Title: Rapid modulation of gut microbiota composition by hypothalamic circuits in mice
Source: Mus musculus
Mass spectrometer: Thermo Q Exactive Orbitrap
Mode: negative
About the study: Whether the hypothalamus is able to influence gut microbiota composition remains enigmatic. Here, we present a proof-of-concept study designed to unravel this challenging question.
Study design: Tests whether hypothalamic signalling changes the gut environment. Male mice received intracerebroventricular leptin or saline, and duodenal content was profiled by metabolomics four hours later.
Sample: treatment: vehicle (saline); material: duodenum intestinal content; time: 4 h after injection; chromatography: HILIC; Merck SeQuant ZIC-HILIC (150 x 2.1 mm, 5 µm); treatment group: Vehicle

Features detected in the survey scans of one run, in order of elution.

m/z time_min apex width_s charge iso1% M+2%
243.0098 20.37 2.6e4 26 - - -
178.9498 20.42 6.3e4 38 - - -
338.8946 20.42 3.7e4 22 - - -
259.9334 20.47 1.4e5 48 - - -
310.9311 20.47 1.1e5 54 - - -
320.8866 20.47 8.7e4 35 - - -
321.9042 20.47 7.6e4 22 - - -
303.9601 20.47 5.3e4 48 - - -
210.9322 20.47 4.7e4 86 - - -
90.9114 20.47 3.9e4 61 - - -
183.9155 20.47 3.4e4 22 - - -
191.9472 20.53 4.5e5 45 - - -
242.9436 20.53 3.1e5 45 - - -
225.9270 20.53 2.7e5 61 - - -
164.9283 20.53 2.2e5 45 - - -
304.9139 20.53 2.1e5 26 - - -
218.9829 20.53 1.7e5 48 - - -
232.9151 20.53 7.7e4 32 - - -
166.9254 20.53 7.4e4 38 - - -
235.9726 20.53 6.8e4 64 - - -
372.9018 20.53 6.6e4 19 - - -
188.9727 20.53 6.2e4 26 - - -
151.0623 20.53 5.5e4 48 - - -
348.9406 20.53 4.4e4 26 - - -
236.9537 20.53 2.9e4 22 - - -
311.2229 20.53 2.7e4 45 - - -
181.9185 20.58 9.6e4 51 - - -
286.9696 20.58 8.8e4 58 - - -
198.9082 20.58 5.2e4 80 - - -
128.8793 20.58 4.8e4 74 - - -
181.0377 20.63 5.4e4 61 - - -
337.8771 20.63 3.4e4 42 - - -
130.0885 20.69 4.4e5 13 - - -
209.0673 20.69 2.1e5 32 - - -
208.9368 20.69 1.8e5 67 - - -
154.0587 20.69 4.0e4 32 - - -
91.0974 20.69 4.0e4 35 - - -
131.0475 20.69 3.2e4 58 - - -
144.0465 20.74 4.4e4 71 - - -
91.0215 20.79 7.0e4 38 - - -
181.0727 20.79 3.0e4 26 - - -
90.9809 20.85 4.1e5 74 - - -
90.9888 20.85 1.1e5 61 - - -
94.9726 20.85 5.1e4 29 - - -
327.9211 20.85 4.3e4 58 - - -
143.0724 20.85 3.3e4 80 - - -
158.0469 20.85 3.3e4 32 - - -
220.9627 20.85 2.6e4 22 - - -
125.0368 20.90 5.1e4 61 - - -
254.0153 20.90 5.1e4 183 - - -
304.2364 20.90 2.9e4 19 - - -
91.0287 20.95 3.3e5 16 - - -
132.0679 20.95 5.3e4 102 - - -
82.9466 20.95 5.3e4 99 - - -
173.0941 20.95 5.0e4 51 - - -
163.0412 20.95 3.4e4 93 - - -
185.8461 21.01 6.3e4 67 - - -
130.0634 21.01 5.4e4 61 - - -
295.2279 21.01 4.5e4 228 - - -
302.9423 21.01 3.9e4 61 - - -
186.8650 21.01 3.4e4 68 - - -
139.0049 21.01 3.1e4 29 - - -
118.0240 21.01 3.0e4 22 - - -
68.9958 21.06 3.2e5 29 - - -
146.9732 21.06 5.6e4 42 - - -
129.0322 21.06 4.2e4 61 - - -
235.9264 21.06 3.4e4 42 - - -
91.0276 21.11 4.0e5 13 - - -
92.0107 21.11 8.6e4 19 - - -
88.9886 21.11 5.0e4 29 - - -
132.0314 21.11 4.3e4 52 - - -
218.8765 21.17 3.0e4 52 - - -
135.0519 21.17 2.9e4 32 - - -
187.0985 21.22 4.4e4 45 - - -
162.9835 21.22 4.0e4 36 - - -
187.9349 21.22 3.2e4 26 - - -
248.8874 21.27 4.4e4 39 - - -
156.0678 21.27 4.4e4 32 - - -
289.0677 21.33 6.1e4 516 - - -
187.8532 21.33 5.9e4 23 - - -
217.8781 21.33 3.8e4 35 - - -
91.0320 21.33 3.5e4 19 - - -
238.9321 21.38 4.4e4 29 - - -
189.8706 21.38 4.2e4 42 - - -
325.2391 21.38 4.1e4 29 - - -
98.0257 21.38 4.0e4 52 - - -
146.0294 21.38 3.7e4 87 - - -
255.9220 21.38 3.6e4 42 - - -
467.3014 21.38 3.5e4 39 - - -
91.0273 21.44 4.1e5 23 - - -
91.9910 21.44 7.4e4 42 - - -
182.8976 21.44 4.0e4 80 - - -
68.9958 21.49 3.3e5 23 - - -
91.0147 21.49 1.5e5 45 - - -
71.0139 21.49 1.4e5 145 - - -
135.9220 21.49 4.6e4 68 - - -
239.9042 21.49 4.0e4 42 - - -
451.2705 21.49 3.1e4 35 - - -
453.3048 21.54 4.7e4 180 - - -
346.0564 21.54 4.4e4 45 - - -
